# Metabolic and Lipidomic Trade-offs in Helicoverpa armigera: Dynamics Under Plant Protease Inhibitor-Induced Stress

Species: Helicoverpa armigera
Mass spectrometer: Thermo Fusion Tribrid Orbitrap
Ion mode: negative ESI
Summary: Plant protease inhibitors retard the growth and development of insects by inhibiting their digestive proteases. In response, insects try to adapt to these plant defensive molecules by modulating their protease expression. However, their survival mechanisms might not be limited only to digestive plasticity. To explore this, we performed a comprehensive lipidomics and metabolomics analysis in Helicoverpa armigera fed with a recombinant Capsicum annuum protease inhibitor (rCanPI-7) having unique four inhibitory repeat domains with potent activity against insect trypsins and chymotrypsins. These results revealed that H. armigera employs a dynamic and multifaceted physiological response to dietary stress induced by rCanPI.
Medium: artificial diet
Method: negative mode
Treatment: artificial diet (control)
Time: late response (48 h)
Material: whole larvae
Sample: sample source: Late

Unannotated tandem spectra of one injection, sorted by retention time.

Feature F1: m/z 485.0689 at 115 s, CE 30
82.014 ... 61
96.992 ... 95
98.097 ... 71
120.942 ... 62
136.882 ... 57
152.984 ... 106
156.959 ... 86
176.007 ... 63
183.820 ... 69
230.978 ... 586
232.973 ... 184
239.003 ... 93
240.999 ... 613
245.010 ... 119
248.989 ... 904
250.984 ... 79
259.010 ... 223
262.845 ... 60
268.994 ... 296
289.000 ... 570
307.011 ... 836
309.006 ... 542
315.785 ... 90
327.016 ... 509
347.022 ... 251
365.031 ... 79
367.028 ... 999
385.039 ... 89
387.034 ... 591
408.687 ... 71
421.204 ... 87

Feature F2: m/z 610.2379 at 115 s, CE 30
77.908 ... 28
114.851 ... 32
125.940 ... 31
152.996 ... 409
196.038 ... 36
215.203 ... 28
262.010 ... 115
277.217 ... 999
280.021 ... 137
302.003 ... 30
326.945 ... 34
345.042 ... 36
420.127 ... 34
455.220 ... 132
474.262 ... 497
542.250 ... 491
588.001 ... 32

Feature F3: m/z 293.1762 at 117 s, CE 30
96.960 ... 547
113.097 ... 29
175.956 ... 14
192.115 ... 28
220.147 ... 372
221.155 ... 806
236.105 ... 575
293.179 ... 999

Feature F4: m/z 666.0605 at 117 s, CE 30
146.046 ... 25
186.089 ... 24
240.097 ... 31
276.773 ... 28
394.201 ... 26
453.123 ... 27
493.921 ... 29
634.680 ... 26
666.060 ... 999

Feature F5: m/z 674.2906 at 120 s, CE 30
79.027 ... 27
112.985 ... 999
279.233 ... 93
322.171 ... 35
325.666 ... 33
331.946 ... 37
507.724 ... 32

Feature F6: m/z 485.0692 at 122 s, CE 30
109.955 ... 264
155.105 ... 251
158.077 ... 290
169.220 ... 300
230.978 ... 588
240.998 ... 309
248.989 ... 999
257.831 ... 250
268.994 ... 303
282.308 ... 270
289.001 ... 523
307.011 ... 957
309.006 ... 514
327.017 ... 373
367.028 ... 883
387.034 ... 650

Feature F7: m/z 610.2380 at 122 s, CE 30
79.016 ... 129
79.918 ... 91
82.975 ... 100
108.096 ... 106
152.996 ... 660
167.104 ... 113
169.085 ... 101
196.193 ... 120
202.230 ... 122
237.964 ... 97
262.011 ... 143
269.236 ... 97
277.217 ... 917
280.020 ... 216
345.999 ... 121
427.386 ... 125
455.218 ... 235
474.264 ... 550
506.130 ... 114
522.262 ... 112
542.250 ... 999

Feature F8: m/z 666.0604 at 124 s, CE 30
102.104 ... 33
106.950 ... 33
145.869 ... 40
183.131 ... 35
231.824 ... 34
369.824 ... 33
385.998 ... 36
406.138 ... 42
479.870 ... 29
501.327 ... 35
666.060 ... 999

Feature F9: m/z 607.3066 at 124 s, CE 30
79.079 ... 67
98.012 ... 82
112.986 ... 999
126.001 ... 71

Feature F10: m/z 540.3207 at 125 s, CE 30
78.904 ... 26
206.857 ... 26
243.084 ... 33
244.085 ... 35
253.217 ... 999
254.221 ... 884
255.224 ... 909
474.989 ... 31
480.300 ... 195

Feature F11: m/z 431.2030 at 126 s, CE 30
75.098 ... 72
82.013 ... 66
112.985 ... 421
126.911 ... 73
136.017 ... 140
137.025 ... 95
147.826 ... 78
148.806 ... 88
148.812 ... 131
148.818 ... 119
148.824 ... 137
148.829 ... 271
148.837 ... 263
148.842 ... 168
148.848 ... 130
148.854 ... 121
158.979 ... 165
166.150 ... 71
207.119 ... 75
277.217 ... 113
295.228 ... 999
309.749 ... 75
317.210 ... 223
338.198 ... 91
363.215 ... 97

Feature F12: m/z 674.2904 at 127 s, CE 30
79.071 ... 53
112.985 ... 999
154.002 ... 46
188.228 ... 55
271.082 ... 48
273.001 ... 50
279.233 ... 46
314.940 ... 46
328.809 ... 48
389.821 ... 47
392.903 ... 55
505.130 ... 51

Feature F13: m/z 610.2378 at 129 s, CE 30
106.101 ... 237
152.995 ... 861
192.988 ... 192
214.784 ... 237
277.217 ... 999
279.233 ... 320
388.784 ... 231
455.217 ... 385
464.796 ... 204
474.262 ... 260
542.250 ... 962
597.812 ... 208

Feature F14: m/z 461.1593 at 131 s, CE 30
84.874 ... 62
167.035 ... 95
273.313 ... 58
306.014 ... 68
325.184 ... 999
325.204 ... 80
437.848 ... 63

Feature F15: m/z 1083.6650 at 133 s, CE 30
242.080 ... 29
279.233 ... 999
504.310 ... 479

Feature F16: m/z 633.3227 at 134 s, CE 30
112.877 ... 16
112.985 ... 999
113.989 ... 67
150.163 ... 12
161.149 ... 14
226.989 ... 14
279.233 ... 43
280.237 ... 71
282.113 ... 14
402.336 ... 14
406.976 ... 15
505.313 ... 17
554.497 ... 14
564.240 ... 14
588.792 ... 14
606.858 ... 14

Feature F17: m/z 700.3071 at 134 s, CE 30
92.867 ... 35
112.985 ... 999
174.186 ... 27
180.973 ... 37
189.882 ... 29
197.129 ... 32
250.985 ... 29
251.861 ... 27
308.156 ... 32
320.017 ... 30

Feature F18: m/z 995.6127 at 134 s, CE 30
214.048 ... 23
279.233 ... 999
476.278 ... 147

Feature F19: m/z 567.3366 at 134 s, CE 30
152.995 ... 10
242.080 ... 17
243.083 ... 13
244.085 ... 18
279.233 ... 428
280.236 ... 999
281.239 ... 612
282.242 ... 487
505.312 ... 28
506.318 ... 24
507.318 ... 144

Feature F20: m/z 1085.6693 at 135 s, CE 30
224.069 ... 11
242.080 ... 36
243.083 ... 17
279.233 ... 999
280.236 ... 752
281.239 ... 197
504.310 ... 252
505.313 ... 334
506.315 ... 200

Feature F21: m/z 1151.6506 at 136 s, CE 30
78.069 ... 42
94.028 ... 45
112.985 ... 999
133.907 ... 45
279.233 ... 343
301.176 ... 50
306.216 ... 45
504.310 ... 177
676.592 ... 48
1118.437 ... 63

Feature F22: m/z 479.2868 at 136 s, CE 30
78.959 ... 31
140.012 ... 12
152.996 ... 77
153.999 ... 13
171.006 ... 77
172.010 ... 12
214.049 ... 15
215.052 ... 17
216.052 ... 36
279.233 ... 286
280.236 ... 999
281.239 ... 591
282.242 ... 693
405.260 ... 37
409.417 ... 12

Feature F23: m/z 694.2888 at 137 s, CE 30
89.946 ... 30
94.029 ... 32
118.966 ... 29
146.961 ... 408
150.114 ... 27
174.956 ... 999
175.112 ... 30
254.800 ... 29
256.190 ... 29
307.722 ... 35
405.250 ... 35
618.580 ... 35

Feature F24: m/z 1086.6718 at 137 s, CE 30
135.987 ... 40
147.099 ... 41
148.808 ... 50
148.817 ... 73
148.827 ... 154
148.838 ... 174
148.848 ... 97
148.857 ... 57
148.868 ... 45
165.037 ... 41
187.801 ... 41
242.079 ... 71
279.233 ... 999
280.236 ... 983
281.240 ... 476
282.241 ... 118
324.143 ... 46
415.255 ... 46
504.310 ... 320
505.313 ... 385
506.315 ... 372
507.319 ... 198
848.776 ... 52
868.305 ... 47

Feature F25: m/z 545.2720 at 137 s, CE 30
78.959 ... 11
83.952 ... 11
140.011 ... 14
214.048 ... 27
242.288 ... 11
279.233 ... 363
280.236 ... 999
365.090 ... 12
477.282 ... 100
531.223 ... 12

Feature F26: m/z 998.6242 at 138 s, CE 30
152.995 ... 52
161.070 ... 26
167.179 ... 23
214.049 ... 42
279.233 ... 842
280.236 ... 999
281.240 ... 444
282.242 ... 83
284.059 ... 22
328.961 ... 23
365.157 ... 24
388.253 ... 28
471.194 ... 34
476.280 ... 69
477.282 ... 100
478.287 ... 142
479.294 ... 109
549.154 ... 24
925.977 ... 25

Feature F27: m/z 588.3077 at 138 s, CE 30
214.048 ... 31
279.233 ... 999
303.233 ... 50
476.279 ... 86

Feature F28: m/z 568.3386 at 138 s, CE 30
152.026 ... 38
153.945 ... 33
175.002 ... 34
215.106 ... 50
245.088 ... 46
279.233 ... 379
280.236 ... 743
281.239 ... 999
282.242 ... 334
283.244 ... 227
292.744 ... 39
453.391 ... 37
454.716 ... 37
506.316 ... 49
508.320 ... 120

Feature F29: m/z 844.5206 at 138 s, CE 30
173.841 ... 23
216.981 ... 21
247.964 ... 24
279.233 ... 42
287.760 ... 20
325.184 ... 999
392.174 ... 25
405.181 ... 23
405.269 ... 27
421.770 ... 21
439.664 ... 25
490.884 ... 23

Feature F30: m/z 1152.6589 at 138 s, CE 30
76.962 ... 88
112.985 ... 999
148.814 ... 219
148.824 ... 288
148.835 ... 337
148.845 ... 180
148.857 ... 131
148.867 ... 103
188.987 ... 86
237.813 ... 109
263.024 ... 92
279.233 ... 188
280.236 ... 117
363.749 ... 100
903.863 ... 107
